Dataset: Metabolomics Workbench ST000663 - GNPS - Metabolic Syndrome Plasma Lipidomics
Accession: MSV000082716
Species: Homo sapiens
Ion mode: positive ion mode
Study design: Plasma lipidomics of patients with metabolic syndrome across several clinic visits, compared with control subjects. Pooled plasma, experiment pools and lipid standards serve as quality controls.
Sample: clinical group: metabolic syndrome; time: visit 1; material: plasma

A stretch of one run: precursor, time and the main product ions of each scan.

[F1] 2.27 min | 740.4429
740.444	100
557.375	16
681.374	16
184.072	4
680.401	3
722.427	2
622.409	2
650.421	1
620.449	1
738.069	1
612.382	1
680.426	1
704.465	1
738.081	1
662.425	1
125.000	1
620.291	1

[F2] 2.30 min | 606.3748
606.374	100
184.071	49
546.352	39
487.277	17
487.307	5
477.773	5
341.295	3
104.109	3
184.093	2

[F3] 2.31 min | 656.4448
656.438	100
473.383	25
639.319	21
597.354	13
597.378	11
433.154	9
473.318	7
536.465	6
377.091	5
597.305	3
425.274	2
184.076	2
369.184	2
341.137	2
527.204	2
638.386	1
583.271	1
467.381	1
432.139	1
387.193	1

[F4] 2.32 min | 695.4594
660.419	100
184.073	74
677.440	25
678.442	19
635.444	18
637.441	13
678.416	13
677.477	11
524.378	11
636.315	10
659.425	9
636.351	8
633.439	8
185.075	7
651.424	4
125.000	3
650.432	3
651.448	3

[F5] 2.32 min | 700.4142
700.412	100
641.341	28
517.346	14
184.073	5

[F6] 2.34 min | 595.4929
577.479	100
184.072	100
559.468	81
595.496	37
405.373	35
577.424	34
560.476	30
391.350	28
185.074	27
553.183	26
535.186	22
453.191	20
307.258	14
525.372	11
259.192	10
435.350	10
121.102	9
263.228	8
126.002	7
125.002	7
186.085	7
59.063	5
104.111	3

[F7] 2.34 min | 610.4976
184.072	100
575.459	31
593.478	29
524.375	20
557.461	12
279.232	11
610.493	10
185.077	8
539.445	8
403.351	7
506.356	7
608.435	6
186.075	5
389.344	5
277.214	4
469.348	4
86.096	4
295.224	3

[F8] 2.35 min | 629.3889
217.158	100
599.361	87
219.169	85
576.332	77
569.342	68
538.288	66
360.191	54
161.094	45
341.303	40
334.140	39
104.105	29
594.365	17

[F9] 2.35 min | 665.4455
184.073	100
648.414	49
647.411	32
524.377	19
185.076	18
621.418	11
525.367	11
663.280	4
524.401	3
497.350	3

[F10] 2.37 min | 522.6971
184.073	100
504.339	82
341.302	51
104.108	26
86.100	12
125.011	8
166.065	5
339.291	4
124.996	3

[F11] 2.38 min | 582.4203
524.369	100
184.072	14
582.415	10
506.353	7
104.107	4

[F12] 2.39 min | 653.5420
184.073	100
653.543	94
635.395	45
185.075	36
186.079	24
524.372	20
580.217	18
636.298	17
59.063	11
477.349	11
636.272	9
618.383	9
593.354	9
124.999	8
608.401	6
104.107	5

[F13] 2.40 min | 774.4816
774.486	100
184.072	14
756.477	10
716.441	10
714.442	4
738.484	4
633.372	2
715.395	2
591.431	2
543.342	2
677.468	1
756.435	1
715.440	1
185.076	1
698.412	1
738.442	1
715.430	1
676.457	1
341.302	1

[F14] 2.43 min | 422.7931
321.209	100
422.789	30
387.310	26
339.222	26
184.073	17
323.222	12
381.231	11
313.270	10
296.049	8
405.298	7
405.334	7
404.349	4
240.097	4
341.231	4
112.993	3
277.212	3
387.277	3

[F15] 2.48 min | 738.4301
738.430	100
679.356	23
555.364	19
678.430	5
184.072	2
146.981	1

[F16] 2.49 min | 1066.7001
1066.702	100
784.391	24
784.462	12
546.351	10
732.919	8
524.369	8
925.594	8
925.563	6
1057.637	5
989.571	4
1036.603	4
1006.671	4
925.128	4
104.108	4
1048.648	3
924.649	3
562.320	3
1048.611	3
548.353	3
733.458	3
530.365	2
1036.559	2
925.461	2
184.069	2
644.382	2
1026.614	2
1006.621	2
925.654	2
900.040	2
783.461	2
755.358	2
726.391	2
698.408	2
547.353	2
622.403	2
1048.528	1

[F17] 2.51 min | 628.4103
628.418	100
445.350	25
569.339	21
453.291	3
285.069	2
439.337	2
506.361	2
439.363	1
86.099	1
512.366	1
395.334	1
346.032	1
338.141	1

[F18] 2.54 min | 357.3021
357.299	100
227.175	44
69.040	32
222.897	29
222.793	22
196.915	20
59.065	4

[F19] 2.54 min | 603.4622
321.210	100
603.465	74
339.218	35
323.279	5
461.730	3

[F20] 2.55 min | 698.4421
698.437	100
184.073	12
639.360	11
515.364	9
639.319	4
638.304	4
582.245	3
622.389	3
515.333	2
639.397	2
680.420	1
415.218	1
663.436	1
493.386	1
441.238	1

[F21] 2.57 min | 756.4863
184.073	100
738.466	60
697.408	42
573.413	24
696.340	14
697.384	9
712.456	9
125.001	6
697.356	6
696.530	6
478.342	6
696.317	5
696.392	5
739.488	4
573.389	4
726.428	4

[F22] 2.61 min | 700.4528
659.285	100
700.453	52
184.073	13

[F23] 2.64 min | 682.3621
682.358	100
637.304	30
581.240	23
664.420	9
525.176	4
659.297	4
664.386	3
652.298	2
525.191	2
184.083	2
184.070	2

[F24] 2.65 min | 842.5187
842.511	100
184.074	12
824.511	11
637.297	2
654.332	1
654.316	1
839.803	1
806.528	1
740.294	1
660.283	1
659.503	1

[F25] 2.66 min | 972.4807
637.303	100
654.329	31
581.241	18
972.479	16

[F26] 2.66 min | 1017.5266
957.507	100
637.302	28
1017.525	19
581.247	18
735.276	11
753.278	6
659.275	4

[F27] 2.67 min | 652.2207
184.076	100
124.997	26
185.077	24
650.300	24
581.242	17
86.095	9
321.203	4

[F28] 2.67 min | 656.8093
639.309	100
583.248	44
582.242	12
527.185	11
526.183	5

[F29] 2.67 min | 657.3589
640.312	100
584.248	36
639.310	18
583.241	17
637.305	8
528.180	6
527.184	5
638.303	3
582.249	3
581.238	3

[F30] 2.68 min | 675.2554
675.258	100
184.073	22
637.313	9
664.414	4
657.415	4
637.278	1
